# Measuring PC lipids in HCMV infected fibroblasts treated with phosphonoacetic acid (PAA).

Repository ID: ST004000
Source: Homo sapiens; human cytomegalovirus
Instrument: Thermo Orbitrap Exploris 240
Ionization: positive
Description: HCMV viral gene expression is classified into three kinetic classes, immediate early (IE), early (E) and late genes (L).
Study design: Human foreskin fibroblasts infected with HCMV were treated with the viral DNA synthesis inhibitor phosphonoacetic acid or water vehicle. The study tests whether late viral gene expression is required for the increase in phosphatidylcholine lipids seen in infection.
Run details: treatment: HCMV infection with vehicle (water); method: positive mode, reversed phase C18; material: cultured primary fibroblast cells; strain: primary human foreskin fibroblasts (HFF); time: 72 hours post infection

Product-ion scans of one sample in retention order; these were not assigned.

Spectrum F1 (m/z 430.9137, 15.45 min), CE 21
strong (>30%): 158.964
medium (5-30%): 60.081 64.977 430.917
weak (<5%): 98.984 231.904 352.139

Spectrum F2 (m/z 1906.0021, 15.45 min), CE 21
strong (>30%): 171.788 194.901 242.301 274.251 322.980 341.947 351.136 443.785 1233.322 1400.979

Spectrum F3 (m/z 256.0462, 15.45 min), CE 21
strong (>30%): 194.009 256.046
medium (5-30%): 125.108

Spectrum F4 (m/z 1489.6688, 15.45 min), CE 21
strong (>30%): 202.090 206.894 476.567 591.990 634.529 785.597 909.476 935.819 1212.224 1235.398

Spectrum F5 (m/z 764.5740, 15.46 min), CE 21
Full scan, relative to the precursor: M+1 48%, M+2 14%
strong (>30%): 102.128 764.574

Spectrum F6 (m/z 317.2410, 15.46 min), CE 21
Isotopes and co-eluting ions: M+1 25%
strong (>30%): 102.128
medium (5-30%): 64.012 70.068 91.967 200.062 299.160 301.246

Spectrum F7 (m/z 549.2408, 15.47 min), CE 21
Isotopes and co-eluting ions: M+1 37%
strong (>30%): 147.929 273.978 339.660 369.668 412.495 413.267 471.166

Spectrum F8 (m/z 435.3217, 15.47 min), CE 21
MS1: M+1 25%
strong (>30%): 351.959 402.047 435.327
medium (5-30%): 149.117 179.051 323.910 336.321 339.410

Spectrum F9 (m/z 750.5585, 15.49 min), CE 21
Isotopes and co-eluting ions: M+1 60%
strong (>30%): 88.112 750.558

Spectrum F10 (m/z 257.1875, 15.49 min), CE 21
strong (>30%): 257.187
weak (<5%): 65.073 73.969 185.784 189.136 195.013 196.006 211.892 213.030 226.783

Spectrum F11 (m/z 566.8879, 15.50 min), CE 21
strong (>30%): 158.964 281.294 282.279 283.282 299.305 300.309 311.314 327.337 328.341 430.913

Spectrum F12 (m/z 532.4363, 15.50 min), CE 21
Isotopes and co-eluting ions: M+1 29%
strong (>30%): 142.123
medium (5-30%): 60.202 66.585 100.040 106.336 109.442 124.701 128.587 137.501 150.548

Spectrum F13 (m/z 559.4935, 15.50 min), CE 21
strong (>30%): 68.045 88.917 155.116 156.134 289.801 443.831 450.217 475.398 517.445 552.628

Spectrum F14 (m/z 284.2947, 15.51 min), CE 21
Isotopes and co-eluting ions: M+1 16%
strong (>30%): 284.295
weak (<5%): 284.056

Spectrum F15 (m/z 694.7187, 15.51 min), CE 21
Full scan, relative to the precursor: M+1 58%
strong (>30%): 102.128
medium (5-30%): 117.085 159.139 171.136 177.880 299.811 323.362 397.019 509.258 512.621

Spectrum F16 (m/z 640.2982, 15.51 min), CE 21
strong (>30%): 102.128
medium (5-30%): 93.965 100.894 313.893 526.747 625.000

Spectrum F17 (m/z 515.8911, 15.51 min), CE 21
strong (>30%): 59.891 102.128 107.967 127.090
medium (5-30%): 263.024 294.350 500.899

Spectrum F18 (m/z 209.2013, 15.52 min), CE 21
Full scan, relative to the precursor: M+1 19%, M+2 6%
strong (>30%): 209.201
weak (<5%): 149.023 167.034

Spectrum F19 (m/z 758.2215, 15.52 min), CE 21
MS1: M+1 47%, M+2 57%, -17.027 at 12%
strong (>30%): 299.062 758.222
medium (5-30%): 149.045 281.051 341.018 355.070 359.030 415.036 429.088 503.108

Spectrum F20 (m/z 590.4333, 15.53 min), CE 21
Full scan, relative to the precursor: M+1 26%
strong (>30%): 102.128 590.431
medium (5-30%): 317.692 395.672 460.656

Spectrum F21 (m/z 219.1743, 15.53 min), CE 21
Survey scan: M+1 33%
strong (>30%): 219.174
weak (<5%): 82.945 99.068 103.069

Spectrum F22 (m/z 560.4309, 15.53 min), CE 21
strong (>30%): 103.894 170.154
medium (5-30%): 136.985

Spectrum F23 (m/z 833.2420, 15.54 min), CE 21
strong (>30%): 172.170 355.070 356.071 357.068 425.159 623.940

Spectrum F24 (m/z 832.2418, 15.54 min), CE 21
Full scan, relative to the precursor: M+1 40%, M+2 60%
strong (>30%): 355.069 832.240
medium (5-30%): 221.084 239.096 276.338 281.051 285.011 299.062 467.394 471.712

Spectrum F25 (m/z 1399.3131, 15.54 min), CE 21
strong (>30%): 149.133 189.163 217.873 426.815 643.143 720.419 1245.549

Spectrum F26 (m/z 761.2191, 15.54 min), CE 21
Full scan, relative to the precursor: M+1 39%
strong (>30%): 184.073 761.220
medium (5-30%): 80.948 158.964 180.136 278.710 284.205 299.250 300.062 736.184

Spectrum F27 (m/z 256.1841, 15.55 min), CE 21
strong (>30%): 256.184
weak (<5%): 88.076 125.107 194.009

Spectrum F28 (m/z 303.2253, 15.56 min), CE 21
strong (>30%): 102.128
medium (5-30%): 88.112 103.030 210.982

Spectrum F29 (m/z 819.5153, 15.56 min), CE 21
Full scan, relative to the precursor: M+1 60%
strong (>30%): 125.928 156.175 179.817 323.055 429.240 720.685 740.221

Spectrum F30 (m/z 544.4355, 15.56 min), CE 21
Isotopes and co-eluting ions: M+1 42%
strong (>30%): 203.086 227.083
medium (5-30%): 86.885 102.128 136.078 140.036 158.964 315.883 366.821

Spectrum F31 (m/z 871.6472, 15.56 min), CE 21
strong (>30%): 209.201
medium (5-30%): 246.001 391.110 529.230 562.320 628.564 868.341

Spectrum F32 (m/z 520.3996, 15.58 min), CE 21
strong (>30%): 252.237 277.873 338.908 361.936 503.304

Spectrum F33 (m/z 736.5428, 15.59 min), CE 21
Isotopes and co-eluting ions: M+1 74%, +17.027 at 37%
strong (>30%): 736.542
medium (5-30%): 495.266 551.328 607.391 663.450
weak (<5%): 109.149 151.940 415.857 535.467

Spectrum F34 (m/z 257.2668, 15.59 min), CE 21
strong (>30%): 257.267
weak (<5%): 195.013 196.005

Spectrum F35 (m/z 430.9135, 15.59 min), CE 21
strong (>30%): 158.964
medium (5-30%): 60.081 64.977 361.027 430.916
weak (<5%): 127.024 189.854 311.964 325.730 385.768

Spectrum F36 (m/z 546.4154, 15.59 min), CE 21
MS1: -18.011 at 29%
strong (>30%): 138.086 156.138 163.906 182.075

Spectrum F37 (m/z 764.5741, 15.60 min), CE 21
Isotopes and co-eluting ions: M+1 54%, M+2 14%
strong (>30%): 102.128 764.574

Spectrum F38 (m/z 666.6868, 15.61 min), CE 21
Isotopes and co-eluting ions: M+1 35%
strong (>30%): 102.128
medium (5-30%): 76.950 126.031 360.229 391.767 565.570 666.686

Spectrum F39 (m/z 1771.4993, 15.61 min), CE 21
strong (>30%): 1203.755

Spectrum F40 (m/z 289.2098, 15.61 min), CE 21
strong (>30%): 88.112
medium (5-30%): 75.994 76.027 148.074 274.953 281.172

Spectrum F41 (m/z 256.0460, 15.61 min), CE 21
strong (>30%): 194.009 256.046
medium (5-30%): 88.076 125.107

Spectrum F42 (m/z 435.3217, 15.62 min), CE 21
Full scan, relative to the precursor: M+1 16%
strong (>30%): 435.324
medium (5-30%): 100.013 104.143 108.090 123.068 211.053 241.003 396.294

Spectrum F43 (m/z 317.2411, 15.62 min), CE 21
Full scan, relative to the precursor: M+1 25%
strong (>30%): 102.128
medium (5-30%): 75.955 83.103 205.824

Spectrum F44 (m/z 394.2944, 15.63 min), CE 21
strong (>30%): 51.894 71.085 150.027 159.004 209.117 262.287 264.332 360.989 389.054

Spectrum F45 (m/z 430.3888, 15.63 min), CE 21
strong (>30%): 158.964
medium (5-30%): 60.081 64.977 98.984 430.388
weak (<5%): 53.060 208.954 311.295 330.136 363.428

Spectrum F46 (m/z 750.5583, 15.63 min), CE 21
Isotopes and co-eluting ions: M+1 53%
strong (>30%): 88.112 750.558

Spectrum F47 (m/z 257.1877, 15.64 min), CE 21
strong (>30%): 257.187
weak (<5%): 58.926 67.953 73.979 111.900 195.013 214.952

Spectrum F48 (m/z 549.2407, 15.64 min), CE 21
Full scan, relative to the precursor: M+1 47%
strong (>30%): 61.030 74.995 90.062 141.941 184.810 268.699 280.972 413.266

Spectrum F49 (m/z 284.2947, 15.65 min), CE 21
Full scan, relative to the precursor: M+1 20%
strong (>30%): 284.295
weak (<5%): 284.056

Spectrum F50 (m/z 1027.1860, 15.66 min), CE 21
strong (>30%): 146.122 248.975 312.202 853.261 988.920

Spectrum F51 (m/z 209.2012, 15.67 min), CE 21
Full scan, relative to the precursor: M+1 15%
strong (>30%): 209.201
weak (<5%): 149.023 167.034

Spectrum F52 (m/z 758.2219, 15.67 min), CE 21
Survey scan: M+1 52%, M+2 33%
strong (>30%): 758.222
medium (5-30%): 221.085 281.051 299.061 341.018 355.070 359.028 415.037 429.089 503.108

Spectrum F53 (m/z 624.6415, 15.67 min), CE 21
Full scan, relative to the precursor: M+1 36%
strong (>30%): 88.112 624.636
medium (5-30%): 221.085 239.095 295.104 299.306 352.897 513.258 537.534 565.566

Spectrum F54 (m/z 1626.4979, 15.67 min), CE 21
strong (>30%): 150.919 420.717 625.002 793.416 968.191 1070.036 1580.768

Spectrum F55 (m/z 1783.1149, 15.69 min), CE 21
strong (>30%): 183.158 344.076 378.386 476.795 1158.767 1409.139

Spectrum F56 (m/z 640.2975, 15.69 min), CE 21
strong (>30%): 102.128
medium (5-30%): 103.131 139.172 208.076 318.699 340.034 369.261 538.537 570.766 573.807

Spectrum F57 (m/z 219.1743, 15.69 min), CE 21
strong (>30%): 219.174
weak (<5%): 54.032 68.909 85.111 91.999 114.841 117.958 131.003 163.949

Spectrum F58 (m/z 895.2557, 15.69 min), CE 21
strong (>30%): 95.877 277.882 384.875 436.044 447.788 616.254 769.406 831.911 848.330

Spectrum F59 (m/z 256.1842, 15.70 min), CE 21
strong (>30%): 256.184
weak (<5%): 125.107 194.009

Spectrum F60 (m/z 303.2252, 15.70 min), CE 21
strong (>30%): 102.128
medium (5-30%): 56.896 88.051 101.077 197.879 202.932 211.923 249.998
